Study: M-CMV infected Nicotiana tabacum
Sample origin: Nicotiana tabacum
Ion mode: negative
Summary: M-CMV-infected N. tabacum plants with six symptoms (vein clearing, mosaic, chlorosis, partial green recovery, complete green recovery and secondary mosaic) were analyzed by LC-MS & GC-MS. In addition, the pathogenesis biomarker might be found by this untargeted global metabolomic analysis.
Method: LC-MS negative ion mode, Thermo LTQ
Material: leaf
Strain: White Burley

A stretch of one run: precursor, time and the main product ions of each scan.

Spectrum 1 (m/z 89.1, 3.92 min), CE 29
# Product m/z;int (%)
87.9;23
88.8;100

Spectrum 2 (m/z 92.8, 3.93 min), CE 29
# Product m/z;int (%)
73.9;1
92.8;100

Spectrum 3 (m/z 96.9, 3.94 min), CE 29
# Product m/z;int (%)
52.8;3
96.7;100

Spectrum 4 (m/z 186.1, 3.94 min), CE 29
# Product m/z;int (%)
89.6;8
90.9;23
91.7;23
92.8;12
115.9;15
116.8;8
121.9;11
122.9;17
123.9;38
124.9;39
140.9;22
141.9;16
142.9;7
145.8;15
147.1;40
148.0;30
149.0;9
165.8;41
166.9;100
167.9;43
168.9;7
185.8;10

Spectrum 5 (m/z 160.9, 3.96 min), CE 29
# Product m/z;int (%)
58.9;5
72.8;23
82.7;4
84.9;6
86.8;5
88.7;11
96.8;11
98.8;3
100.8;17
102.8;5
112.9;13
114.8;7
115.8;5
116.7;100
128.8;5
130.1;11
130.8;28
132.8;31
133.9;4
142.3;3
143.0;8
161.0;20

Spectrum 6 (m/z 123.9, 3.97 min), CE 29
# Product m/z;int (%)
59.9;4
61.7;100
79.6;87
90.8;3
104.9;5
123.7;58

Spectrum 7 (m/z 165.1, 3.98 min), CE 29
# Product m/z;int (%)
60.8;8
73.8;19
74.9;14
75.8;8
92.9;13
100.8;13
101.7;15
102.8;6
119.9;8
120.8;25
131.9;9
132.9;24
134.0;8
135.2;9
136.0;23
137.0;68
145.9;7
146.9;82
147.9;15
148.9;100
149.8;15
164.9;31

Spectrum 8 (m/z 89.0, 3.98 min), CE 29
# Product m/z;int (%)
87.8;21
88.7;100

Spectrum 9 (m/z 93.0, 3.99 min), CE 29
# Product m/z;int (%)
92.1;9
92.7;100

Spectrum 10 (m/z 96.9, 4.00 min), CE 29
# Product m/z;int (%)
52.7;3
96.7;100

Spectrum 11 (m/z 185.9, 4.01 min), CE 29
# Product m/z;int (%)
90.8;19
91.8;21
92.8;22
111.1;9
114.7;8
115.8;15
116.8;11
121.8;12
122.8;22
123.9;31
124.9;45
134.1;11
140.9;30
141.8;9
145.8;18
146.9;49
148.0;55
148.9;17
155.0;13
165.8;52
166.8;100
168.0;48

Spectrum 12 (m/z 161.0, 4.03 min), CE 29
# Product m/z;int (%)
58.8;9
72.7;21
82.9;9
84.9;4
86.7;4
88.9;11
96.9;10
100.9;15
103.0;4
112.7;9
114.9;8
115.8;4
116.7;100
117.8;4
129.0;5
129.8;10
130.9;23
132.1;6
132.8;25
143.0;14
160.9;23

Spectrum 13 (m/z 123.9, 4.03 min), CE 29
# Product m/z;int (%)
59.8;5
61.7;100
79.1;18
79.8;54
90.8;5
105.0;8
123.8;51

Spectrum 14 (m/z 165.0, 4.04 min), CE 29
# Product m/z;int (%)
59.7;10
60.6;12
72.9;9
73.9;34
74.8;18
86.7;17
92.7;19
100.9;21
101.9;19
102.9;11
117.9;14
119.0;8
119.9;20
120.9;29
132.8;37
136.0;24
136.9;100
146.8;100
148.0;14
148.8;95
149.8;12
165.0;33

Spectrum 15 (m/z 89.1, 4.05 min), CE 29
# Product m/z;int (%)
87.8;20
88.7;100

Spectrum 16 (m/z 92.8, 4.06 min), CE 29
# Product m/z;int (%)
91.9;10
92.8;100

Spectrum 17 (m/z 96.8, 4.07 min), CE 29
# Product m/z;int (%)
52.7;2
96.7;100

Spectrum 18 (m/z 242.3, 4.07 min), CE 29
# Product m/z;int (%)
181.0;60
182.0;8
225.0;100
226.0;14

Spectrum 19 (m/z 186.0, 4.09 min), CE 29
# Product m/z;int (%)
89.8;12
90.8;20
91.8;35
92.9;19
115.9;15
117.0;15
121.8;15
122.9;24
123.7;34
125.0;49
134.8;13
140.9;25
145.9;16
146.8;36
147.9;65
148.9;14
154.0;10
154.9;13
166.0;38
166.9;100
168.0;45
186.2;11

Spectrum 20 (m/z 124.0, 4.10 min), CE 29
# Product m/z;int (%)
59.8;5
61.8;100
79.6;91
90.8;5
104.8;5
123.8;80

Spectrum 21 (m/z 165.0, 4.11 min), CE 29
# Product m/z;int (%)
60.8;7
73.8;16
74.7;25
75.8;8
86.7;10
92.9;14
99.9;6
100.9;17
101.9;15
102.9;7
105.8;7
119.9;8
120.9;24
132.8;25
133.8;7
135.8;23
136.8;68
146.3;12
147.0;100
148.2;9
148.9;72
165.0;42

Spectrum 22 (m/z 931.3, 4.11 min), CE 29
# Product m/z;int (%)
304.7;13
505.5;25
610.3;23
705.2;40
712.7;11
761.0;46
768.6;29
781.3;24
813.7;15
816.6;32
830.9;100
868.5;77
881.6;37
885.6;26
893.9;27
898.9;21
901.3;28
902.3;64

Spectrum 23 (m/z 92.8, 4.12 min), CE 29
# Product m/z;int (%)
90.9;1
92.7;100

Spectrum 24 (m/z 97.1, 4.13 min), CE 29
# Product m/z;int (%)
52.8;4
96.9;100

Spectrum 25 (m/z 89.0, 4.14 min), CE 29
# Product m/z;int (%)
74.9;1
88.7;100

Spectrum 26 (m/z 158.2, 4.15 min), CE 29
# Product m/z;int (%)
157.0;5
158.1;100

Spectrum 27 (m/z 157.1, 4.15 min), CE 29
# Product m/z;int (%)
138.1;1
157.0;100

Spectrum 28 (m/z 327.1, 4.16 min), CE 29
# Product m/z;int (%)
155.2;3
165.1;3
171.1;22
193.2;4
209.1;17
211.2;48
221.0;17
227.0;3
229.1;100
239.1;15
247.1;6
273.1;5
291.1;56
309.2;20

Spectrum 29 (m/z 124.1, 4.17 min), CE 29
# Product m/z;int (%)
59.7;8
61.7;23
79.4;10
80.0;1
82.0;1
90.9;4
97.0;1
104.8;3
123.8;100

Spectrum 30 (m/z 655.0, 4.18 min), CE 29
# Product m/z;int (%)
327.2;100

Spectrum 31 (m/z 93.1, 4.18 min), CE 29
# Product m/z;int (%)
72.9;1
92.8;100

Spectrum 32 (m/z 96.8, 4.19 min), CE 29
# Product m/z;int (%)
52.7;3
96.8;100

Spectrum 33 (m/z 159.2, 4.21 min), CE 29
# Product m/z;int (%)
158.0;100
159.1;10

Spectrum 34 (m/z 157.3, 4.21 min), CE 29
# Product m/z;int (%)
97.0;1
110.9;1
112.1;1
113.1;1
114.1;1
115.1;1
116.9;1
124.0;1
127.8;1
129.0;1
137.1;1
139.2;1
143.0;1
157.3;100

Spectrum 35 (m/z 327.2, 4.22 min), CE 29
# Product m/z;int (%)
155.0;4
171.0;100
172.1;8
200.0;3
201.2;15
209.1;5
211.0;11
221.2;6
229.1;27
230.1;4
239.1;10
247.2;3
291.2;32
292.3;6
307.4;4
309.2;24
310.3;5

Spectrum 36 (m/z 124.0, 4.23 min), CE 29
# Product m/z;int (%)
59.9;18
61.8;100
78.7;4
79.7;90
90.6;8
104.9;11
124.0;86

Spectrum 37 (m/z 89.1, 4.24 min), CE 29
# Product m/z;int (%)
87.8;22
88.7;100

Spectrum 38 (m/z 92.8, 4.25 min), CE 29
# Product m/z;int (%)
92.0;16
92.9;100

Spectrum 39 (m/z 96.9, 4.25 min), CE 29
# Product m/z;int (%)
52.7;3
96.7;100

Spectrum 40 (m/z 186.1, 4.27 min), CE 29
# Product m/z;int (%)
90.7;10
91.9;28
92.8;21
115.9;19
116.9;9
121.8;14
122.9;12
123.9;34
125.0;46
134.9;14
140.0;7
141.0;20
141.9;17
146.9;40
147.8;40
149.1;11
155.0;9
165.9;34
166.9;100
167.9;67
169.0;9
186.0;8

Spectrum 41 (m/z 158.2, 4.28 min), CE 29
# Product m/z;int (%)
157.0;16
158.0;100

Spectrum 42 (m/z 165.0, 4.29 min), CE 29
# Product m/z;int (%)
59.9;10
73.7;26
74.8;19
83.9;8
90.8;14
92.7;19
100.8;20
101.8;19
103.0;14
118.8;8
120.1;7
120.8;23
131.9;11
132.8;32
135.0;11
135.9;19
136.9;98
146.8;100
148.1;22
148.9;79
149.8;8
165.0;39

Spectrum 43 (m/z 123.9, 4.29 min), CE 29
# Product m/z;int (%)
59.8;9
61.6;100
78.5;4
79.6;82
90.7;6
104.8;10
123.8;80

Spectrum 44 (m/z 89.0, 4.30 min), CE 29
# Product m/z;int (%)
71.0;1
88.8;100

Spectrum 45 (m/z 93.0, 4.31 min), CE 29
# Product m/z;int (%)
74.0;1
92.8;100

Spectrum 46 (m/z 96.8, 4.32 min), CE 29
# Product m/z;int (%)
52.7;3
96.7;100

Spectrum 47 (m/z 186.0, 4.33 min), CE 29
# Product m/z;int (%)
89.9;9
90.8;16
91.9;17
92.8;19
115.6;19
116.9;10
121.8;14
122.9;13
123.8;31
124.9;30
134.8;8
140.9;23
146.0;10
146.9;38
148.0;25
149.1;13
154.2;7
155.0;12
166.0;34
167.0;100
168.0;45
186.0;7

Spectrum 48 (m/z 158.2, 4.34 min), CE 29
# Product m/z;int (%)
157.1;18
158.1;100

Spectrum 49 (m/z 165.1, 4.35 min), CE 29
# Product m/z;int (%)
73.8;22
74.8;14
75.9;8
86.9;10
90.7;8
92.8;21
99.9;11
100.9;19
101.8;23
102.9;10
119.8;9
120.9;23
131.9;11
132.9;27
133.9;10
135.0;7
135.9;18
137.0;75
146.8;100
147.9;11
148.8;46
164.9;28

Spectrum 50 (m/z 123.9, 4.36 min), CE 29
# Product m/z;int (%)
59.7;4
61.8;100
79.6;82
90.8;6
104.9;13
105.9;4
123.9;66

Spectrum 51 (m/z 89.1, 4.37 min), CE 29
# Product m/z;int (%)
87.8;21
88.8;100

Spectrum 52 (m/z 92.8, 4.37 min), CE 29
# Product m/z;int (%)
71.9;1
92.8;100

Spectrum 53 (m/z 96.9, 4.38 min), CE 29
# Product m/z;int (%)
52.7;2
96.7;100

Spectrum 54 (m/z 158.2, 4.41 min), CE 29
# Product m/z;int (%)
112.9;1
158.1;100

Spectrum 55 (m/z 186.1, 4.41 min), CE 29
# Product m/z;int (%)
89.9;13
90.8;9
91.8;22
92.9;18
115.9;21
116.9;14
122.0;11
122.9;15
124.0;36
124.8;36
134.8;13
135.9;8
141.0;23
146.0;9
146.9;39
148.0;40
148.9;10
154.0;11
154.9;13
166.0;45
167.0;100
168.1;62

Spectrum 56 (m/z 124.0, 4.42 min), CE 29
# Product m/z;int (%)
59.7;13
61.7;100
79.0;4
79.7;57
90.9;9
104.8;14
123.8;85

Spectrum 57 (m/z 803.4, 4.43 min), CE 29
# Product m/z;int (%)
771.4;100
772.4;28

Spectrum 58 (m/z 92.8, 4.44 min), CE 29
# Product m/z;int (%)
60.9;1
92.7;100

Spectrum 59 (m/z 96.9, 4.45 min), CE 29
# Product m/z;int (%)
52.7;3
96.7;100

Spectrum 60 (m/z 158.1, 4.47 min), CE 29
# Product m/z;int (%)
112.9;1
158.1;100

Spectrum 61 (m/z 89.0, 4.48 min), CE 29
# Product m/z;int (%)
87.9;22
88.9;100

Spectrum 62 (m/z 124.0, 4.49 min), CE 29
# Product m/z;int (%)
59.7;9
61.6;80
78.3;8
79.5;55
90.8;9
94.0;3
96.8;5
104.7;7
105.7;4
107.9;3
123.9;100

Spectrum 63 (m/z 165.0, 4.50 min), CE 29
# Product m/z;int (%)
73.7;22
74.8;16
86.9;8
90.7;7
92.6;17
100.9;18
101.9;16
102.9;8
117.9;7
120.0;9
120.9;21
131.8;9
132.9;32
133.9;7
134.9;7
135.9;15
136.8;100
146.9;94
148.2;15
148.9;46
149.8;6
165.1;30
